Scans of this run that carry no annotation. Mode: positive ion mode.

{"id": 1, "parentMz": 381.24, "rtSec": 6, "moz": [363.05, 364.11, 362.05, 365.15, 336.95, 320.93, 218.98, 200.91, 212.61, 230.99, 337.92, 245.99, 264.94, 234.96, 291.13, 195.80, 191.07, 222.96, 259.99, 213.88, 283.88, 261.06], "RelativeIntensity": [100, 86, 85, 33, 33, 26, 22, 19, 18, 17, 17, 17, 17, 17, 15, 15, 14, 14, 14, 13, 13, 13]}

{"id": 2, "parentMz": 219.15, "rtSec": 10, "moz": [158.90, 176.90, 202.97, 200.97, 176.06, 202.04, 132.78, 116.85], "RelativeIntensity": [100, 27, 15, 14, 7, 6, 5, 5]}

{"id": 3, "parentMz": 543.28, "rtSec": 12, "moz": [381.07, 525.04, 484.00, 482.96, 524.06, 363.01, 498.99, 358.99, 526.01, 375.03, 412.91, 282.98, 222.88, 484.98, 363.80, 415.07, 199.99, 452.03, 423.01, 513.98, 396.99, 414.15], "RelativeIntensity": [100, 90, 89, 88, 80, 76, 57, 55, 55, 42, 28, 23, 22, 21, 20, 18, 18, 18, 16, 16, 15, 15]}

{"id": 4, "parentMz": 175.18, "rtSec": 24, "moz": [156.92, 157.91, 59.74, 115.83, 129.90, 158.93], "RelativeIntensity": [100, 72, 46, 33, 24, 6]}

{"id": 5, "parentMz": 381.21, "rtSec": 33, "moz": [362.94, 363.94, 320.90, 361.97, 190.89, 336.07, 352.14, 235.10, 219.02, 212.69, 250.98, 338.94, 222.80, 346.13, 251.82, 259.88, 266.18, 278.77, 337.93, 344.15, 284.04, 337.23], "RelativeIntensity": [100, 74, 50, 43, 38, 27, 26, 24, 20, 19, 17, 14, 13, 12, 11, 11, 11, 10, 10, 9, 9, 9]}

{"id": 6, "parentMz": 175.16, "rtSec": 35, "moz": [156.94, 157.93, 59.74, 115.86, 129.90, 158.91], "RelativeIntensity": [100, 70, 47, 34, 23, 6]}

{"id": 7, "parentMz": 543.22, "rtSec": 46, "moz": [484.00, 381.01, 525.08, 524.05, 526.12, 483.05, 498.94, 363.09, 283.15, 359.02, 485.01, 500.05, 423.01, 422.12, 414.03, 455.90, 498.13, 223.02, 375.04, 200.02, 414.96, 440.04], "RelativeIntensity": [100, 99, 77, 70, 58, 55, 55, 48, 22, 20, 20, 20, 17, 16, 15, 14, 12, 12, 12, 12, 11, 11]}

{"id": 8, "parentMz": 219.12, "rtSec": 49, "moz": [158.89, 176.90, 200.99, 202.93, 201.95, 175.00, 176.05, 89.87, 173.02, 128.96, 191.16, 135.13, 199.94, 190.21, 130.08, 160.95, 148.95], "RelativeIntensity": [100, 66, 44, 42, 16, 16, 10, 10, 10, 9, 7, 7, 7, 5, 5, 4, 3]}

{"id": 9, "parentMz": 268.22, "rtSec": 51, "moz": [164.82, 223.90, 208.74, 180.84, 250.89, 165.81, 248.92, 224.88, 249.95], "RelativeIntensity": [100, 44, 30, 18, 6, 6, 5, 5, 3]}

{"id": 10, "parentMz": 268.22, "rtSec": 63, "moz": [164.82, 223.91, 208.77, 180.84, 165.81, 248.87, 250.89, 224.97], "RelativeIntensity": [100, 45, 31, 18, 6, 5, 4, 4]}

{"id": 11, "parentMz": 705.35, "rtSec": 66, "moz": [645.19, 543.09, 687.22, 525.12, 593.98, 686.27, 646.18, 544.08, 502.94, 688.08, 363.07, 381.19, 563.46, 662.87, 480.05], "RelativeIntensity": [100, 75, 64, 37, 26, 23, 22, 20, 15, 14, 13, 9, 9, 6, 5]}

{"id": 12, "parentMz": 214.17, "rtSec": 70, "moz": [195.90, 194.93, 196.89], "RelativeIntensity": [100, 25, 17]}

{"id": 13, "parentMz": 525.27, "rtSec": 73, "moz": [507.01, 506.00, 508.09, 464.96, 443.07, 479.97, 467.04, 495.99, 480.99, 466.00, 434.07, 434.94, 353.08, 491.07, 482.04, 395.03, 354.01, 393.03, 464.02, 181.90, 393.99, 509.14], "RelativeIntensity": [100, 89, 73, 66, 33, 30, 27, 26, 25, 25, 21, 19, 19, 18, 17, 16, 14, 14, 13, 13, 12, 11]}

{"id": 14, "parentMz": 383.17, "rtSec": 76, "moz": [202.93, 363.95, 365.00, 365.99, 323.01, 322.07, 338.08, 339.84, 367.09, 339.07, 230.02, 321.14, 212.91, 191.04, 353.14, 214.89, 352.08, 301.03, 353.94, 341.04, 308.12, 301.56], "RelativeIntensity": [100, 65, 61, 54, 19, 14, 14, 11, 9, 8, 7, 7, 7, 6, 6, 6, 6, 5, 5, 5, 5, 5]}

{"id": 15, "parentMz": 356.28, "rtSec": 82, "moz": [338.01, 339.02, 337.02, 339.99, 208.88, 185.01, 274.07, 225.95, 311.11], "RelativeIntensity": [100, 53, 14, 11, 4, 4, 3, 3, 3]}

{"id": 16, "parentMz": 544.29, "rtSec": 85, "moz": [380.94, 525.09, 483.99, 362.94, 526.11, 482.96, 499.10, 283.18, 527.17, 456.06, 501.02, 457.91, 414.16, 484.99, 415.08, 422.97, 381.99, 500.11, 486.00, 440.06, 412.93, 412.04], "RelativeIntensity": [100, 76, 68, 66, 59, 56, 45, 40, 34, 32, 31, 30, 29, 28, 21, 21, 20, 20, 19, 18, 15, 15]}

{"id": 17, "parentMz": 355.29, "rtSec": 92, "moz": [337.02, 338.01, 339.02, 336.09], "RelativeIntensity": [100, 17, 10, 6]}

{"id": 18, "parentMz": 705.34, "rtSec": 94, "moz": [687.03, 645.01, 685.94, 543.15, 688.10, 563.43, 659.89, 593.99, 525.17, 559.06, 646.12, 632.00, 643.81, 564.47, 502.95, 544.18, 663.01, 661.06, 542.07, 560.13, 630.23, 631.01], "RelativeIntensity": [100, 85, 75, 73, 65, 34, 34, 33, 32, 31, 30, 25, 25, 21, 21, 20, 19, 19, 15, 15, 15, 15]}

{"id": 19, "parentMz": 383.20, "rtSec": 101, "moz": [202.94, 365.00, 322.04, 352.05, 364.02, 300.96, 366.01, 301.81, 322.99, 353.00, 374.13, 373.55, 372.94, 353.84, 339.94, 374.92, 361.92, 338.03, 302.74, 360.80, 339.03, 323.97], "RelativeIntensity": [100, 89, 63, 59, 56, 53, 47, 46, 39, 39, 33, 28, 27, 27, 26, 25, 20, 20, 19, 18, 18, 18]}

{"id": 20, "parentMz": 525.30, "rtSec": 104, "moz": [443.06, 507.07, 353.04, 494.26, 506.01, 465.03, 434.09, 515.85, 508.05, 443.82, 495.17, 515.04, 464.05, 495.96, 434.93, 353.91, 465.96, 481.11, 480.05, 479.08, 509.15, 491.11], "RelativeIntensity": [100, 94, 81, 76, 66, 64, 61, 51, 50, 47, 46, 43, 43, 38, 37, 37, 26, 25, 23, 22, 22, 22]}

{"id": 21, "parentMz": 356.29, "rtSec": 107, "moz": [337.97, 339.01, 337.05, 340.00, 208.89, 226.02, 184.95, 311.09], "RelativeIntensity": [100, 51, 16, 9, 6, 5, 4, 4]}

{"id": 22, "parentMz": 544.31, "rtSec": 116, "moz": [381.04, 483.05, 525.14, 363.06, 483.98, 526.18, 527.18, 413.03, 423.05, 485.95, 499.10, 222.99, 383.11, 283.14, 484.84, 414.10, 499.99, 412.02, 359.20, 415.12, 365.07, 424.18], "RelativeIntensity": [100, 96, 81, 65, 62, 46, 34, 26, 23, 23, 22, 21, 15, 15, 15, 14, 13, 12, 12, 12, 11, 11]}

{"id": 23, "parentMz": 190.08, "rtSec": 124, "moz": [172.88, 171.96, 171.01, 146.97, 160.96, 142.97, 161.95, 144.97, 162.97, 173.98, 146.02, 144.03, 129.95, 132.90, 128.86, 123.92, 148.04, 125.99, 157.96, 148.94, 159.95], "RelativeIntensity": [100, 22, 21, 20, 18, 14, 10, 9, 8, 8, 7, 6, 5, 4, 4, 4, 4, 4, 4, 3, 3]}

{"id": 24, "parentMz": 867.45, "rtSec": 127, "moz": [705.09, 807.11, 687.08, 849.10, 543.08, 808.22, 706.23, 850.29, 525.02, 848.11, 362.05, 688.17, 585.20, 544.15, 847.45, 747.13, 823.24, 527.25, 777.31], "RelativeIntensity": [100, 92, 35, 28, 21, 20, 20, 18, 16, 10, 8, 7, 5, 4, 4, 4, 4, 3, 3]}

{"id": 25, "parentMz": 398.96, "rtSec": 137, "moz": [250.07, 381.05, 381.99, 298.01, 380.02, 207.00, 278.96, 355.00, 229.94, 338.99, 356.09, 383.01, 208.93, 245.91, 335.36, 271.10, 196.88, 270.04, 284.04, 354.06, 339.93, 338.03], "RelativeIntensity": [100, 56, 47, 42, 37, 32, 20, 17, 16, 15, 11, 11, 8, 8, 8, 8, 7, 7, 6, 6, 5, 5]}

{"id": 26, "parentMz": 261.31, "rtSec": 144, "moz": [131.90, 243.99, 85.80, 242.95, 133.03, 245.11, 202.91], "RelativeIntensity": [100, 21, 16, 10, 4, 3, 3]}

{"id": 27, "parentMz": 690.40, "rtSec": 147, "moz": [527.13, 509.12, 629.16, 365.07, 528.12, 347.04, 671.13, 510.12, 630.12, 529.12, 672.16, 366.09, 511.12, 631.16], "RelativeIntensity": [100, 76, 50, 26, 21, 17, 16, 15, 13, 6, 5, 4, 3, 3]}

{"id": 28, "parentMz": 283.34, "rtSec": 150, "moz": [264.98, 153.91, 151.93, 265.99, 192.96, 162.95, 222.95, 267.05, 147.06, 238.15, 180.90, 120.92, 253.01, 239.02, 237.15, 264.12, 94.92, 224.88, 255.14, 184.99, 220.99, 240.06], "RelativeIntensity": [100, 70, 66, 42, 32, 18, 14, 14, 8, 7, 7, 6, 6, 5, 5, 5, 5, 5, 5, 4, 4, 4]}

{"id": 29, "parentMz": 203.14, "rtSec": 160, "moz": [184.89, 142.80, 174.81, 186.00, 112.89, 173.88, 184.03, 156.98, 172.89, 175.96, 160.92, 159.90, 144.90, 144.00, 158.00, 115.96, 69.90, 186.95, 194.34, 171.87, 155.95, 139.91], "RelativeIntensity": [100, 96, 34, 26, 19, 17, 16, 13, 12, 11, 9, 9, 7, 7, 7, 6, 6, 6, 5, 5, 4, 3]}

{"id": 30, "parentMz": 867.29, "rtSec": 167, "moz": [807.10, 705.06, 849.12, 687.22, 848.14, 850.16, 543.13, 808.23, 706.16, 585.10, 525.13, 836.53, 806.02, 829.87, 793.01, 735.03, 747.02, 792.10, 720.94, 720.10, 847.32, 822.96], "RelativeIntensity": [100, 78, 36, 30, 27, 24, 23, 20, 17, 14, 12, 12, 12, 10, 9, 9, 9, 8, 8, 8, 7, 7]}

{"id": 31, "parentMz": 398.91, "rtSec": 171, "moz": [249.99, 381.05, 380.01, 382.07, 298.08, 279.00, 339.02, 355.11, 338.00, 368.20, 389.34, 369.07, 354.06, 356.07, 207.03, 390.36, 383.04, 335.29, 371.13, 369.71, 356.87, 328.05], "RelativeIntensity": [100, 88, 66, 53, 49, 45, 36, 31, 27, 27, 22, 20, 20, 18, 17, 15, 14, 10, 8, 8, 8, 8]}

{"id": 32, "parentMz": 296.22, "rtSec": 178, "moz": [103.90, 165.91, 236.86, 278.01, 277.01, 265.94, 279.02, 166.92, 274.73, 286.26, 266.98], "RelativeIntensity": [100, 48, 42, 13, 11, 7, 7, 6, 5, 4, 3]}

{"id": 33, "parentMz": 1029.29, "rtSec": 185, "moz": [969.12, 867.12, 1011.04, 1009.96, 967.96, 970.18, 849.25, 705.20, 868.20, 955.09, 1012.18, 983.78, 857.31, 997.74, 955.79, 776.45, 747.11, 687.18, 998.45, 963.37, 992.05, 882.01], "RelativeIntensity": [100, 76, 41, 35, 22, 21, 21, 20, 17, 16, 15, 15, 14, 13, 12, 11, 9, 9, 8, 8, 7, 7]}

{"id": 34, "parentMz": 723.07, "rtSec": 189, "moz": [381.01, 440.98, 703.80, 662.94, 705.12, 661.96, 704.46, 706.05, 560.97, 632.95, 693.13, 603.04, 692.21, 677.74, 664.02, 677.01, 686.31, 679.11, 678.35, 543.00, 610.15, 552.06], "RelativeIntensity": [100, 56, 53, 53, 49, 44, 41, 39, 36, 31, 29, 28, 27, 23, 21, 20, 18, 16, 16, 16, 14, 11]}

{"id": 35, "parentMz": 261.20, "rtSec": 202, "moz": [131.88, 244.00, 242.95, 85.82, 202.93, 216.97, 200.96, 242.01, 233.04, 198.93], "RelativeIntensity": [100, 22, 18, 15, 12, 7, 6, 6, 4, 4]}

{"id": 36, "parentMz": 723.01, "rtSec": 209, "moz": [439.35, 704.23, 705.28, 703.48, 678.19, 633.28, 679.10, 706.26, 440.34, 637.92, 662.10, 591.18, 527.01, 663.10, 610.00, 519.23, 692.04, 465.32, 653.86, 686.50], "RelativeIntensity": [100, 54, 52, 51, 36, 32, 29, 15, 15, 15, 10, 9, 9, 8, 7, 6, 6, 5, 5, 5]}

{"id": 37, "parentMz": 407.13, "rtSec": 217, "moz": [347.00, 389.05, 222.99, 245.04, 390.11, 348.06, 286.97, 388.08, 219.09, 207.04, 235.06, 251.03, 364.07, 328.98, 364.97, 363.11, 236.07, 208.94, 340.03, 209.96, 237.08, 280.06], "RelativeIntensity": [100, 53, 52, 43, 23, 19, 18, 17, 17, 15, 13, 13, 11, 11, 10, 9, 9, 8, 8, 7, 7, 7]}

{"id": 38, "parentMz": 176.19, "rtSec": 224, "moz": [156.95, 157.93, 59.77, 115.84, 129.93, 158.90, 159.84, 113.92], "RelativeIntensity": [100, 76, 47, 35, 23, 16, 10, 3]}

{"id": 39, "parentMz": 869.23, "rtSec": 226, "moz": [807.19, 808.16, 705.07, 706.17, 809.28, 850.28, 527.17, 707.22, 849.34, 851.35, 687.17, 688.19, 543.10, 689.20, 749.06, 586.10, 722.07, 525.06, 544.19, 526.18, 545.01, 748.40], "RelativeIntensity": [100, 93, 77, 68, 49, 48, 47, 39, 35, 28, 28, 23, 20, 15, 14, 12, 12, 11, 10, 10, 10, 9]}

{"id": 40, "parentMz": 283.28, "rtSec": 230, "moz": [192.93, 264.95, 162.94, 266.08, 151.94, 94.95, 147.03, 134.97, 267.05, 122.95, 120.96, 153.99, 264.11, 222.91, 237.06, 96.87, 149.05, 252.92, 207.00, 108.92, 238.13, 92.90], "RelativeIntensity": [100, 67, 59, 30, 23, 21, 16, 15, 15, 14, 14, 14, 13, 13, 12, 11, 10, 10, 9, 8, 7, 7]}

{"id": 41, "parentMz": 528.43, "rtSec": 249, "moz": [347.06, 365.02, 467.11, 509.10, 348.04, 366.06, 468.13, 510.25, 469.13], "RelativeIntensity": [100, 89, 65, 27, 14, 14, 12, 7, 3]}

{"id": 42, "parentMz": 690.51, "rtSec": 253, "moz": [527.09, 509.12, 629.14, 365.06, 528.09, 347.05, 510.11, 671.15, 630.22, 529.12, 672.26, 366.18, 511.21], "RelativeIntensity": [100, 80, 56, 27, 20, 17, 17, 17, 12, 5, 4, 4, 4]}

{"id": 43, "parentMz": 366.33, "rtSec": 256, "moz": [202.92, 305.13, 347.06, 348.14, 204.07, 184.95, 306.18, 275.05], "RelativeIntensity": [100, 68, 60, 9, 6, 6, 6, 4]}

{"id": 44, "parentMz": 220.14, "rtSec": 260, "moz": [158.99, 176.99, 201.00, 203.00, 202.00, 72.86], "RelativeIntensity": [100, 27, 25, 16, 10, 5]}

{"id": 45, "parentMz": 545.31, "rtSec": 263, "moz": [365.12, 528.16, 527.20, 377.10, 526.50, 484.15, 525.98, 485.09, 483.17, 502.11, 382.99, 376.13, 486.04, 486.89, 424.07, 391.18, 399.08, 414.04, 415.10, 500.00, 364.10, 416.14], "RelativeIntensity": [100, 38, 28, 27, 27, 25, 25, 22, 13, 12, 11, 11, 10, 8, 8, 8, 7, 7, 7, 7, 7, 7]}

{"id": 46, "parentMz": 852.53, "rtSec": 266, "moz": [689.23, 509.19, 791.25, 671.24, 527.14, 690.32, 836.42, 672.09], "RelativeIntensity": [100, 60, 58, 57, 28, 14, 12, 5]}

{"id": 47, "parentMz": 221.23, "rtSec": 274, "moz": [202.99, 176.98, 158.97, 204.04, 159.91, 176.04, 193.05, 192.00, 178.00, 202.00], "RelativeIntensity": [100, 74, 63, 22, 19, 12, 11, 6, 5, 5]}

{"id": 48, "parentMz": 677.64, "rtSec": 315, "moz": [377.23, 659.24, 395.23, 378.23, 660.37, 359.23, 659.75, 396.25, 535.43, 335.30], "RelativeIntensity": [100, 71, 39, 23, 20, 12, 9, 8, 7, 3]}

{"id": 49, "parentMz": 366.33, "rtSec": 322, "moz": [202.92, 347.03, 304.98, 348.11, 275.09, 305.98, 204.04, 185.01, 349.13], "RelativeIntensity": [100, 65, 58, 10, 7, 7, 7, 6, 4]}

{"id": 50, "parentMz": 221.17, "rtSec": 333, "moz": [72.85, 202.91, 205.03, 203.96, 193.04, 202.04, 206.99, 190.91, 177.96, 175.05, 177.04, 205.96, 220.95, 212.00], "RelativeIntensity": [100, 69, 44, 29, 22, 20, 20, 10, 7, 6, 6, 6, 5, 3]}

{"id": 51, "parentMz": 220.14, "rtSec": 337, "moz": [200.99, 202.05, 72.77, 203.03, 204.99, 210.61, 206.95, 176.96, 174.96, 192.99, 175.95, 190.95, 192.02, 204.18, 173.97, 172.96, 184.09, 185.00, 158.91], "RelativeIntensity": [100, 74, 44, 41, 17, 15, 13, 12, 9, 9, 7, 7, 7, 6, 5, 5, 4, 4, 3]}

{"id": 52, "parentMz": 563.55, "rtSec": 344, "moz": [502.90, 533.09, 503.91, 442.94, 545.14, 472.89, 482.12, 544.10, 531.94, 532.53, 518.13, 501.86, 534.31, 542.96, 533.72, 527.02, 473.84, 483.21, 546.17, 375.13, 517.10, 481.22], "RelativeIntensity": [100, 68, 50, 48, 43, 42, 40, 37, 34, 33, 32, 32, 30, 28, 28, 27, 26, 25, 24, 22, 22, 21]}

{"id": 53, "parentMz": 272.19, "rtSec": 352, "moz": [253.96, 254.94, 263.00, 190.92, 253.00, 241.98, 211.96, 210.98, 242.96, 227.02, 237.08, 263.58, 256.02, 181.97, 229.03, 199.86, 213.02, 201.04, 195.04, 135.87, 228.04, 204.86], "RelativeIntensity": [100, 57, 49, 32, 28, 23, 21, 18, 15, 12, 11, 10, 9, 8, 8, 8, 8, 7, 7, 6, 6, 5]}

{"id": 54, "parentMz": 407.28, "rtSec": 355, "moz": [346.95, 389.03, 348.05, 390.11, 244.90, 286.89, 388.03, 328.99, 364.09, 363.06, 364.95, 377.92, 376.97, 362.01, 288.06, 346.01, 330.05, 365.88, 222.96, 246.02, 316.99, 304.98], "RelativeIntensity": [100, 54, 33, 28, 28, 27, 21, 21, 14, 13, 11, 11, 11, 9, 9, 8, 8, 7, 7, 7, 6, 5]}

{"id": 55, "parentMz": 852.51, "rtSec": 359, "moz": [689.13, 791.19, 671.14, 527.14, 509.12, 690.14, 792.21, 672.15, 833.16, 691.15, 528.22, 510.21, 347.06, 793.30, 834.25, 365.09, 673.25], "RelativeIntensity": [100, 61, 53, 44, 33, 29, 20, 14, 14, 8, 8, 7, 5, 5, 5, 4, 4]}

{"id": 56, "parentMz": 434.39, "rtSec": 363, "moz": [353.05, 344.08, 417.09, 416.06, 415.13, 375.06, 344.98, 207.00, 272.10, 389.05, 389.98, 374.02, 350.04, 353.87, 391.06, 373.02, 280.08, 404.06, 265.00, 405.03, 365.12, 425.05], "RelativeIntensity": [100, 55, 48, 44, 37, 37, 23, 22, 19, 19, 18, 18, 17, 17, 17, 16, 16, 15, 13, 11, 11, 11]}

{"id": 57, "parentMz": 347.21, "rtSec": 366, "moz": [184.89, 329.03, 330.10, 192.97, 328.01, 317.07, 207.02, 287.00, 227.01, 235.01, 285.95, 304.05, 219.10, 303.05, 179.91, 304.97, 322.05, 185.99, 265.05, 316.10, 275.05, 265.93], "RelativeIntensity": [100, 66, 38, 33, 33, 27, 26, 24, 17, 17, 16, 13, 12, 10, 10, 8, 8, 8, 8, 7, 7, 7]}

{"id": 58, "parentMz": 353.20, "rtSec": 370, "moz": [271.96, 334.99, 262.96, 337.10, 344.13, 334.06, 336.08, 309.05, 323.08, 191.01, 292.98, 310.00, 272.60, 292.08, 308.08, 322.08, 311.00, 323.97, 225.96, 263.86, 240.97, 209.00], "RelativeIntensity": [100, 48, 37, 27, 23, 23, 21, 16, 14, 13, 12, 11, 11, 10, 10, 8, 6, 6, 5, 5, 5, 4]}

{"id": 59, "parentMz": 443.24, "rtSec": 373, "moz": [425.05, 361.99, 423.95, 426.09, 382.94, 399.15, 381.98, 353.04, 400.15, 375.07, 397.99, 384.00, 413.11, 375.98, 360.08, 374.03, 359.11, 272.11, 353.98, 434.12, 411.95, 362.64], "RelativeIntensity": [100, 95, 84, 79, 77, 60, 59, 51, 51, 42, 38, 35, 32, 31, 31, 28, 27, 26, 26, 23, 20, 19]}

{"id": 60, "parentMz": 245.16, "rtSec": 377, "moz": [226.92, 184.83, 226.00, 228.01, 223.76, 142.87, 214.85, 154.88, 202.93, 215.77, 217.00, 166.95, 186.98, 236.07, 185.89, 236.92, 209.00, 213.99, 179.03, 183.92, 224.80], "RelativeIntensity": [100, 32, 22, 14, 14, 11, 9, 8, 7, 6, 5, 4, 4, 4, 4, 4, 4, 4, 4, 3, 3]}

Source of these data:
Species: Verrucosispora sp. SY10
Acquired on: LTQ FT
Run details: material: microbial culture; method: flow-probe liquid microjunction sampling, LTQ FT, MS1
Study: 40 Microbial Strains Worldwide Real-Time Metabolomics Using Flow-Probe Raw Thermo Files
Repository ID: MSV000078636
